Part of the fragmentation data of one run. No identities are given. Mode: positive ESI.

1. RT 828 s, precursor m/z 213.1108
83.083/7.72
89.061/6.67
119.086/8.77
126.056/6.67
130.080/3.86
172.071/7.72
213.111/100.00

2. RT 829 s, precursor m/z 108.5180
93.058/100.00
98.953/93.34

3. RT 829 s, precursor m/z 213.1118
119.061/6.75
129.048/6.00
130.085/17.75
132.062/5.50
171.068/8.50
172.085/3.25
198.102/8.25
211.096/6.00
213.113/100.00

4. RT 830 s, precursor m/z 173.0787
90.973/4.58
98.061/3.23
118.040/4.41
130.046/3.56
130.061/12.05
131.062/4.41
151.948/4.24
173.079/100.00

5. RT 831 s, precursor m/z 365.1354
90.977/3.47
158.952/3.31
162.995/3.94
194.098/5.52
208.997/3.47
217.958/4.10
226.954/24.77
273.875/3.16
293.127/3.78
298.167/3.78
319.089/4.26
322.141/4.73
336.895/3.31
349.868/5.99
362.995/3.78
363.156/3.63
363.191/6.47
365.136/100.00

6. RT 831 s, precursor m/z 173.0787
130.061/4.90
133.081/3.84
145.080/4.90
173.077/100.00

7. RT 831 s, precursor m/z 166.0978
83.063/8.44
107.062/6.56
122.094/9.06
123.971/6.25
124.054/9.38
124.088/70.02
125.074/19.37
127.087/9.38
150.076/7.50
166.100/100.00

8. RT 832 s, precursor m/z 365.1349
90.976/4.10
154.964/3.85
158.967/2.31
184.889/3.59
187.021/2.18
197.068/2.56
201.090/3.08
212.972/2.95
221.015/3.08
226.955/3.33
246.124/2.56
295.117/2.44
309.134/2.95
317.214/2.95
318.184/2.56
321.175/1.92
322.164/1.41
323.152/2.18
347.246/2.05
363.145/2.18
365.134/100.00

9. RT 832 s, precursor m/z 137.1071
136.020/12.30
136.046/16.85
136.075/19.79
137.019/3.74
137.066/16.31
137.109/100.00

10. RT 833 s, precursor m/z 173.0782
130.063/15.66
173.078/100.00

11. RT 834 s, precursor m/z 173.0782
130.060/6.23
173.079/100.00

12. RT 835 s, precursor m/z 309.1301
125.091/11.79
179.178/4.94
182.041/6.08
199.121/9.89
244.017/8.75
268.302/8.75
274.046/9.12
274.087/7.23
283.893/7.98
290.971/8.37
306.694/4.18
307.108/8.37
307.162/9.50
307.194/27.37
309.130/100.00

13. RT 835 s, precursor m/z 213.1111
97.099/8.64
130.083/7.90
145.041/5.93
159.090/7.16
173.092/7.65
185.204/7.41
195.124/3.95
197.111/5.93
213.114/100.00

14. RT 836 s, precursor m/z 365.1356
154.921/3.38
158.963/2.96
162.996/3.17
226.953/15.84
227.962/2.53
228.952/1.48
303.142/2.64
303.228/2.32
363.175/4.01
363.210/2.96
363.313/2.43
365.135/100.00

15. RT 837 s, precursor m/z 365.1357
90.977/2.35
106.991/3.47
115.964/2.46
132.001/2.02
149.079/3.25
151.087/3.70
158.966/1.46
162.010/1.34
162.127/2.02
162.998/7.73
179.101/2.69
223.089/1.79
226.953/10.97
230.989/2.46
233.753/1.79
250.882/2.24
254.867/2.46
279.121/2.35
288.893/1.57
298.970/3.02
309.176/4.25
323.175/3.02
343.141/2.58
345.177/3.13
363.177/2.46
363.231/6.95
363.330/1.68
365.136/100.00

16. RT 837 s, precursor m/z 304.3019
91.057/16.66
102.128/9.33
151.012/6.00
153.809/27.00
172.094/6.67
190.990/7.67
196.001/5.00
199.166/7.00
212.238/41.99
245.102/7.67
246.228/10.00
279.898/7.67
302.201/7.67
302.302/7.00
302.797/5.67
304.302/100.00

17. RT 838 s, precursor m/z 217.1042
80.949/13.78
90.978/7.29
148.088/2.94
173.102/4.15
174.950/1.93
175.032/1.72
175.101/2.03
175.125/1.72
177.101/1.32
186.104/2.74
190.093/2.13
190.146/3.75
200.054/1.93
217.105/100.00

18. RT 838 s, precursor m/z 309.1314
90.971/9.75
175.034/10.11
179.156/9.06
208.097/9.41
210.092/6.27
217.043/8.36
220.110/6.27
237.110/12.19
243.149/8.01
248.137/6.97
267.048/6.62
274.079/8.71
290.224/8.36
307.186/10.46
307.222/12.89
309.129/100.00

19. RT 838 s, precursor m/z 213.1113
113.037/9.34
124.079/9.00
130.089/17.65
145.044/19.03
172.015/7.96
172.109/7.61
174.112/4.50
187.049/5.19
194.186/7.96
213.115/100.00

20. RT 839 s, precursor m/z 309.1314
116.976/6.10
139.996/5.81
158.092/7.85
167.037/9.30
191.132/7.27
238.023/5.23
239.166/9.59
252.146/6.68
267.057/5.81
274.102/12.79
281.130/6.68
292.106/6.98
292.277/13.66
293.242/4.65
307.141/5.81
307.161/9.30
307.192/5.52
307.271/5.52
309.132/100.00

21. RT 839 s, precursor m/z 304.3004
80.050/6.23
164.079/9.61
170.039/5.45
212.233/9.87
213.239/17.92
224.133/5.19
260.145/7.01
262.950/6.23
288.107/5.98
302.303/4.93
304.296/100.00

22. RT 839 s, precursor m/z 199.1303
83.086/12.94
90.976/9.45
126.981/10.45
138.105/11.44
139.144/11.44
175.982/5.47
186.125/9.95
199.129/100.00

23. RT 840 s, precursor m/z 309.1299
90.976/5.27
101.004/6.15
138.025/3.96
170.966/7.47
171.982/4.39
198.089/4.17
209.109/7.91
227.989/5.49
238.906/3.08
240.903/5.71
242.922/3.30
265.249/4.17
269.308/4.39
292.076/4.83
293.237/3.08
307.165/13.40
307.189/16.26
307.237/4.17
309.132/100.00

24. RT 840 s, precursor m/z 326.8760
90.978/100.00
92.982/11.02
95.019/10.60
158.965/48.73
160.953/5.08
168.080/6.35
176.933/9.32
188.983/7.63
190.905/13.13
209.108/7.20
218.917/11.02
227.944/8.90
230.148/10.17
234.898/6.78
240.878/8.05
246.221/12.29
256.882/8.90
257.976/10.17
260.095/9.32
262.878/5.93
267.154/5.51
279.906/19.49
281.883/10.60
283.127/11.87
291.282/12.29
310.345/12.71

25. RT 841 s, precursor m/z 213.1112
83.083/6.62
130.064/7.14
170.185/5.55
185.109/6.35
210.957/2.91
213.113/100.00

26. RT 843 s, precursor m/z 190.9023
107.060/54.52
108.906/96.96
119.047/69.66
125.069/93.92
149.930/78.78
165.960/100.00
167.943/72.70
172.087/66.67
177.935/72.70
189.071/36.35

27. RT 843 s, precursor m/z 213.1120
130.063/7.20
130.085/5.87
148.978/5.33
173.094/6.67
175.045/10.13
185.085/6.13
191.026/5.07
195.135/6.93
197.113/6.13
213.114/100.00

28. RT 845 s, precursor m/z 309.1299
107.967/4.05
133.094/5.24
158.959/5.47
188.027/5.71
197.047/3.33
212.153/6.67
237.092/5.95
262.885/5.00
267.150/5.00
270.148/5.95
274.095/4.28
292.085/4.76
307.158/6.19
307.194/11.43
309.130/100.00

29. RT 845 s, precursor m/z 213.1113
130.089/12.21
145.042/7.38
171.101/4.32
196.096/7.64
196.130/4.83
211.118/6.36
213.112/100.00

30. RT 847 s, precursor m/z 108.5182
97.009/100.00

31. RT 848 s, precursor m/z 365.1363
140.976/3.64
158.963/5.77
173.105/3.49
226.952/17.46
265.100/3.64
282.972/1.82
283.101/2.88
297.056/3.03
304.133/3.49
305.134/3.03
327.228/2.28
353.837/2.73
363.156/1.97
363.184/3.49
363.220/3.79
363.259/6.07
365.137/100.00

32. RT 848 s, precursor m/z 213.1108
115.006/6.01
126.051/7.59
127.036/7.59
133.928/7.91
188.116/4.43
190.991/5.70
195.128/5.70
197.115/8.54
213.115/100.00

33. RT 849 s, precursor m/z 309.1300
119.090/10.14
156.006/8.45
175.954/6.08
205.006/8.78
221.086/5.74
227.098/4.05
253.140/8.11
268.983/11.49
277.271/6.08
283.144/5.40
293.219/5.07
307.150/8.45
307.188/6.76
307.243/6.76
309.130/100.00

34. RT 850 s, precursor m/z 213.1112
129.036/6.57
129.050/6.27
130.087/13.73
136.071/5.97
138.943/5.67
172.061/8.95
173.094/7.76
213.113/100.00

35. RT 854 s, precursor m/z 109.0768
98.014/10.37
109.076/100.00

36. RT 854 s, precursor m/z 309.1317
90.976/4.78
95.084/7.06
121.076/4.78
125.081/4.78
138.040/7.97
169.013/5.69
219.004/5.47
239.128/3.64
249.139/5.24
262.108/2.73
264.181/3.64
267.049/7.29
268.123/5.47
306.999/2.51
307.143/4.78
309.131/100.00

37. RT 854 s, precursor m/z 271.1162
148.085/11.90
176.070/21.58
188.113/11.90
189.116/17.63
190.902/21.14
205.987/10.57
218.115/13.66
225.113/12.34
229.114/13.66
230.131/24.23
231.124/11.46
233.108/11.01
235.034/9.69
244.219/12.78
254.138/10.13
255.233/9.69
271.116/100.00

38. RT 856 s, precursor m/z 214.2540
115.085/7.31
157.075/6.74
173.109/4.50
174.101/10.96
176.103/8.99
197.107/3.93
214.252/100.00

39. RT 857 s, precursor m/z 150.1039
82.939/8.10
120.088/12.15
132.079/7.69
133.076/7.69
134.092/7.69
138.958/8.91
150.103/100.00

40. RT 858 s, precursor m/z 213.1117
102.066/6.00
130.085/6.23
145.042/3.36
158.094/4.80
170.191/5.76
173.104/5.28
179.101/5.76
190.992/7.67
195.116/8.39
195.138/6.00
213.111/100.00

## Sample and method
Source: Mus musculus
Instrument: Bruker impact HD (Q-TOF)
Run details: time: embryonic day 15.5
Project: Maternal and fetal metabolites during MIA (mosue) E15.5
Keywords: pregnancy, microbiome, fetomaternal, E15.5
